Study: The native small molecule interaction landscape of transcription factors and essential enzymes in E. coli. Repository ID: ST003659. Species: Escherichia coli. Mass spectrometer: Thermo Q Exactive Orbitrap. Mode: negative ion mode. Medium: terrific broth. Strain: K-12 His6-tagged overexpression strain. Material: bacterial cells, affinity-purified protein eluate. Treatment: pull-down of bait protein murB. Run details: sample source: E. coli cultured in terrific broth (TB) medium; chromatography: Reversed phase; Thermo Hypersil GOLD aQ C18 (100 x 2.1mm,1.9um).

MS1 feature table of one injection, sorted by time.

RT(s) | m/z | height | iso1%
549 | 244.118 | 1.1e5 | -
549 | 529.267 | 1.0e5 | -
549 | 123.007 | 9.2e4 | -
550 | 122.023 | 1.3e5 | -
550 | 281.248 | 1.2e5 | -
550 | 821.457 | 1.0e5 | -
550 | 415.197 | 9.3e4 | -
550 | 199.133 | 8.5e4 | -
551 | 451.546 | 1.2e5 | -
551 | 139.937 | 1.1e5 | -
552 | 162.055 | 8.0e4 | -
554 | 158.081 | 1.1e5 | -
554 | 196.024 | 7.8e4 | -
556 | 179.070 | 9.7e4 | -
557 | 227.055 | 1.3e5 | -
557 | 425.231 | 1.2e5 | -
558 | 195.102 | 1.2e5 | -
558 | 212.056 | 1.1e5 | -
558 | 795.569 | 1.0e5 | -
558 | 193.061 | 9.7e4 | -
558 | 503.226 | 9.5e4 | -
558 | 541.337 | 8.4e4 | -
560 | 164.894 | 1.1e5 | -
560 | 535.349 | 9.6e4 | -
560 | 246.106 | 9.6e4 | -
562 | 470.260 | 9.8e4 | -
563 | 373.150 | 8.9e4 | -
564 | 185.100 | 1.0e5 | -
564 | 146.023 | 9.3e4 | -
566 | 226.108 | 9.5e4 | -
567 | 303.108 | 1.2e5 | -
569 | 130.991 | 1.1e5 | -
569 | 169.069 | 1.1e5 | -
569 | 257.066 | 1.0e5 | -
569 | 343.158 | 1.0e5 | -
570 | 299.186 | 1.1e5 | -
570 | 479.286 | 1.1e5 | -
571 | 311.114 | 1.2e5 | -
571 | 283.137 | 1.0e5 | -
572 | 216.095 | 1.2e5 | -
572 | 223.097 | 1.2e5 | -
572 | 231.123 | 1.1e5 | -
572 | 445.240 | 9.2e4 | -
572 | 105.959 | 8.4e4 | -
574 | 402.006 | 1.2e5 | -
574 | 194.045 | 1.0e5 | -
575 | 329.143 | 1.0e5 | -
575 | 227.055 | 9.9e4 | -
575 | 529.288 | 9.9e4 | -
575 | 193.049 | 9.3e4 | -
575 | 271.155 | 8.6e4 | -
577 | 212.056 | 1.2e5 | -
578 | 535.349 | 1.3e5 | -
578 | 199.133 | 1.1e5 | -
578 | 747.437 | 1.0e5 | -
578 | 279.163 | 8.5e4 | -
579 | 319.139 | 1.1e5 | -
579 | 511.276 | 1.0e5 | -
580 | 465.270 | 1.1e5 | -
580 | 163.075 | 1.1e5 | -
580 | 143.047 | 9.3e4 | -
580 | 216.087 | 8.9e4 | -
581 | 405.249 | 1.0e5 | -
584 | 1029.249 | 1.1e5 | -
584 | 649.420 | 1.0e5 | -
584 | 139.006 | 9.6e4 | -
585 | 257.066 | 1.0e5 | -
586 | 689.556 | 1.3e5 | -
586 | 620.383 | 1.2e5 | -
586 | 229.144 | 1.1e5 | -
586 | 294.182 | 1.1e5 | -
586 | 201.040 | 8.7e4 | -
587 | 892.230 | 1.2e5 | -
587 | 302.985 | 1.2e5 | -
587 | 225.025 | 1.1e5 | -
587 | 244.118 | 1.1e5 | -
587 | 333.155 | 8.2e4 | -
588 | 1015.223 | 1.3e5 | -
588 | 246.106 | 1.0e5 | -
589 | 724.329 | 9.4e4 | -
595 | 408.285 | 7.4e4 | -
